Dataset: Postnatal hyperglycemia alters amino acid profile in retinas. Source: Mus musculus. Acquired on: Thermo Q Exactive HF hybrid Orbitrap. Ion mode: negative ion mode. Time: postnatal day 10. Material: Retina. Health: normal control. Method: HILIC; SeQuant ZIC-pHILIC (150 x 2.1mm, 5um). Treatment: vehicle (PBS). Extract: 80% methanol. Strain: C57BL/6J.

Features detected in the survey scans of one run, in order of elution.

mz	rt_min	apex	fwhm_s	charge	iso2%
878.4990	2.36	4.9e4	17	1	20
158.0711	2.36	4.5e4	123	-	-
255.0995	2.36	4.4e4	35	-	-
810.5304	2.36	4.3e4	17	1	-
80.0242	2.36	4.0e4	40	-	-
241.0837	2.36	3.9e4	21	-	-
242.1041	2.36	3.8e4	26	-	-
147.0301	2.36	3.5e4	17	-	-
132.0385	2.36	3.3e4	33	-	-
251.1046	2.36	3.1e4	21	-	-
205.0723	2.36	3.0e4	36	-	-
160.0698	2.36	2.8e4	13	-	-
168.0767	2.36	2.8e4	148	-	-
788.5461	2.36	2.7e4	14	-	-
215.0931	2.36	2.7e4	21	-	-
117.0446	2.36	2.6e4	41	-	-
226.0728	2.36	2.6e4	17	-	-
67.0289	2.36	2.4e4	38	-	-
218.0675	2.36	2.4e4	17	-	-
179.0927	2.36	2.3e4	139	-	-
121.0588	2.36	2.3e4	143	-	-
93.0276	2.36	2.0e4	12	-	-
192.0768	2.36	1.8e4	22	-	-
838.5622	2.36	1.7e4	14	-	-
254.1154	2.36	1.7e4	45	-	-
135.0381	2.36	1.6e4	18	-	-
173.0651	2.36	1.6e4	40	-	-
256.0948	2.36	1.6e4	43	-	-
162.0773	2.38	1.1e5	122	-	-
174.0775	2.38	9.9e4	38	-	-
185.0824	2.38	8.5e4	21	-	-
212.0934	2.38	8.1e4	23	-	-
243.0994	2.38	8.1e4	23	-	-
416.7606	2.38	7.8e4	17	2	-
151.0613	2.38	7.2e4	97	-	-
164.0566	2.38	7.0e4	15	-	-
747.5182	2.38	6.5e4	23	-	-
93.0083	2.38	6.2e4	38	-	-
166.0610	2.38	5.6e4	38	-	-
857.5198	2.38	5.4e4	15	1	-
69.0082	2.38	4.7e4	49	-	-
119.0351	2.38	4.3e4	15	-	-
189.0883	2.38	4.2e4	123	-	-
120.0191	2.38	3.9e4	36	-	-
257.1152	2.38	3.8e4	21	-	-
883.5351	2.38	3.7e4	17	1	-
159.0301	2.38	3.3e4	16	-	-
172.0699	2.38	3.3e4	17	-	-
226.0838	2.38	3.3e4	21	-	-
92.0323	2.38	3.2e4	17	-	-
139.0613	2.38	3.2e4	150	-	-
199.0617	2.38	3.1e4	17	-	-
217.0835	2.38	3.0e4	36	-	-
270.1105	2.38	3.0e4	13	-	-
134.0541	2.38	3.0e4	18	-	-
214.1090	2.38	3.0e4	21	-	-
197.0823	2.38	2.9e4	22	-	-
180.0767	2.38	2.9e4	131	-	-
266.1156	2.38	2.9e4	40	-	-
149.0538	2.38	2.7e4	23	-	-
125.0708	2.38	2.7e4	32	-	-
197.0571	2.38	2.7e4	35	-	-
187.0980	2.38	2.5e4	32	-	-
215.0679	2.38	2.5e4	38	-	-
185.0571	2.38	2.3e4	22	-	-
267.0997	2.38	2.2e4	15	-	-
93.0446	2.38	2.1e4	40	-	-
246.0991	2.38	2.1e4	36	-	-
79.0290	2.38	2.1e4	91	-	-
232.0833	2.38	2.1e4	21	-	-
190.0804	2.38	2.0e4	19	-	-
245.1150	2.38	2.0e4	18	-	-
124.0585	2.38	2.0e4	40	-	-
119.0432	2.38	1.9e4	18	-	-
174.0411	2.38	1.9e4	34	-	-
148.0697	2.38	1.8e4	113	-	-
906.5308	2.38	1.8e4	12	-	-
259.0944	2.38	1.8e4	15	-	-
217.1086	2.38	1.6e4	17	-	-
174.0855	2.38	1.6e4	40	-	-
195.0878	2.38	1.6e4	53	-	-
203.0677	2.38	1.6e4	34	-	-
293.1266	2.38	1.5e4	27	-	-
106.0198	2.41	1.2e5	16	-	-
788.5242	2.41	4.6e4	22	1	-
107.0148	2.41	4.5e4	14	-	-
774.5461	2.43	4.9e4	25	1	-
404.7607	2.43	2.0e4	17	-	-
762.5090	2.46	1.4e5	23	1	13
746.5142	2.46	8.5e4	23	-	-
766.5414	2.46	8.1e4	22	1	-
223.0277	2.46	7.0e4	30	-	-
894.5879	2.46	5.2e4	22	1	-
870.5880	2.46	5.0e4	21	1	-
240.0586	2.46	4.7e4	24	-	-
772.5298	2.46	4.4e4	23	1	-
314.0775	2.46	3.4e4	18	-	-
166.0395	2.46	2.9e4	16	-	-
564.5366	2.46	2.8e4	16	-	-
750.5459	2.46	2.0e4	16	-	-
849.6069	2.46	1.9e4	32	-	-
149.0084	2.46	1.9e4	12	-	-
536.5051	2.46	1.7e4	10	-	-
167.0367	2.46	1.6e4	9	-	-
819.5595	2.46	1.6e4	29	-	-
125.8979	2.49	2.3e4	60	-	-
373.1688	2.52	8.9e4	13	1	-
866.5561	2.52	7.9e4	19	1	-
359.1532	2.52	5.2e4	11	-	-
387.1846	2.52	4.1e4	15	-	-
125.8991	2.52	3.6e4	54	-	-
748.5290	2.52	3.3e4	23	-	-
722.5135	2.52	3.1e4	23	-	-
822.5816	2.52	3.1e4	25	-	-
315.0751	2.52	2.2e4	15	-	-
834.5085	2.52	2.0e4	22	1	-
327.1481	2.52	1.6e4	8	-	-
792.5407	2.55	1.3e5	22	-	-
795.5598	2.55	1.2e5	25	-	-
250.1445	2.55	7.7e4	15	-	-
309.1528	2.55	7.4e4	14	1	-
283.1372	2.55	6.5e4	14	-	-
842.5564	2.55	5.0e4	21	1	-
323.1683	2.55	4.5e4	15	-	-
848.6036	2.55	4.1e4	26	-	-
311.2665	2.55	2.6e4	13	-	-
239.1395	2.55	2.6e4	64	-	-
339.2325	2.55	1.8e4	10	-	-
91.0052	2.58	1.6e4	150	-	-
295.1370	2.60	1.1e5	13	1	-
283.1102	2.60	3.7e4	14	-	-
74.9895	2.60	3.3e4	185	-	-
237.1161	2.60	2.9e4	10	-	-
279.2326	2.63	1.2e5	17	1	-
249.1525	2.63	8.6e4	9	-	-
766.5232	2.63	8.1e4	14	1	-
793.5440	2.63	5.6e4	25	-	-
297.2432	2.63	5.6e4	14	-	-
116.9274	2.63	5.3e4	46	-	-
233.1541	2.63	4.6e4	18	-	-
447.1342	2.63	4.6e4	14	-	-
818.5567	2.63	4.3e4	19	-	-
548.2186	2.63	4.3e4	17	-	-
277.2169	2.63	4.1e4	13	-	-
293.2119	2.63	3.9e4	15	-	-
301.2169	2.63	3.6e4	14	-	-
436.2451	2.63	3.6e4	14	-	-
121.0283	2.63	3.5e4	16	-	-
796.5631	2.63	3.4e4	25	-	-
297.0468	2.63	3.2e4	23	-	-
846.5886	2.63	3.2e4	22	-	-
716.5243	2.63	2.6e4	23	-	-
327.1633	2.63	2.2e4	9	-	-
744.5562	2.63	2.1e4	26	-	-
127.8961	2.63	1.9e4	42	-	-
723.5171	2.63	1.8e4	18	-	-
763.5617	2.63	1.8e4	27	-	-
938.5572	2.63	1.7e4	15	-	-
248.0795	2.65	5.8e4	15	-	-
277.1442	2.65	5.0e4	14	-	-
132.8667	2.65	4.1e4	46	-	-
249.1855	2.65	4.0e4	14	-	-
373.0450	2.65	3.1e4	22	-	-
319.1548	2.65	2.8e4	12	-	-
241.2168	2.65	2.8e4	17	-	-
247.1699	2.65	2.0e4	12	-	-
222.8466	2.65	1.5e4	28	-	-
221.1540	2.68	1.3e5	12	1	-
223.1697	2.68	1.1e5	12	1	-
213.1853	2.68	8.0e4	13	-	-
298.2748	2.68	7.2e4	18	1	-
225.1854	2.68	7.1e4	14	-	-
386.1690	2.68	6.3e4	15	-	-
239.1283	2.68	5.9e4	12	-	-
258.1530	2.68	4.4e4	13	-	-
269.2120	2.68	3.5e4	14	-	-
295.1548	2.68	2.6e4	10	-	-
271.2276	2.68	2.6e4	13	-	-
241.1804	2.68	2.3e4	10	-	-
119.0490	2.68	2.1e4	18	-	-
205.1590	2.68	1.9e4	15	-	-
429.1553	2.68	1.9e4	16	-	-
251.2012	2.68	1.9e4	9	-	-
240.0884	2.68	1.8e4	27	-	-
299.2589	2.68	1.5e4	11	-	-
309.1704	2.70	1.2e5	13	1	-
236.1048	2.70	1.1e5	13	1	-
249.1491	2.70	4.7e4	12	-	-
220.1461	2.70	3.7e4	12	-	-
97.0283	2.70	1.8e4	19	-	-
293.2659	2.70	1.6e4	7	-	-
269.1391	2.70	1.5e4	9	-	-
223.1333	2.70	1.5e4	16	-	-
307.1548	2.73	2.6e4	13	-	-
134.8636	2.73	2.1e4	43	-	-
239.1647	2.73	1.9e4	12	-	-
195.1382	2.73	1.7e4	10	-	-
241.0715	2.73	1.7e4	12	-	-
244.1372	2.75	1.0e5	13	1	-
197.1539	2.75	7.4e4	12	-	-
